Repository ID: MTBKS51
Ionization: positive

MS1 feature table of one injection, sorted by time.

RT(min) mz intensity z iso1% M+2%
16.23 341.288 4.5e1 - - -
16.23 645.482 4.4e1 - - -
16.24 589.543 1.9e2 - - -
16.24 445.332 1.7e2 - - -
16.24 410.356 1.6e2 - - -
16.24 613.527 1.5e2 - - -
16.24 575.445 1.2e2 - - -
16.24 663.648 9.9e1 - - -
16.24 661.643 9.8e1 - - -
16.24 703.543 8.1e1 - - -
16.24 368.313 6.2e1 - - -
16.24 744.562 5.8e1 - - -
16.24 500.522 5.7e1 - - -
16.24 103.961 5.6e1 - - -
16.24 531.449 1.9e2 - - -
16.24 447.368 1.8e2 - - -
16.24 601.531 1.7e2 - - -
16.24 629.552 1.5e2 - - -
16.24 684.626 1.4e2 - - -
16.24 433.356 1.1e2 - - -
16.24 555.453 1.1e2 - - -
16.24 556.580 9.0e1 - - -
16.24 415.307 9.0e1 - - -
16.24 921.718 6.0e1 - - -
16.24 747.573 5.9e1 - - -
16.24 584.628 5.7e1 - - -
16.24 715.547 4.7e1 - - -
16.24 406.348 4.2e1 - - -
16.25 624.629 1.8e2 - - -
16.25 556.466 1.8e2 - - -
16.25 144.987 1.8e2 - - -
16.25 493.442 1.6e2 - - -
16.25 559.490 1.6e2 - - -
16.25 511.499 1.6e2 - - -
16.25 626.558 1.5e2 - - -
16.25 476.413 1.3e2 - - -
16.25 633.158 1.1e2 - - -
16.25 651.653 1.1e2 - - -
16.25 470.469 1.1e2 - - -
16.25 668.611 1.0e2 - - -
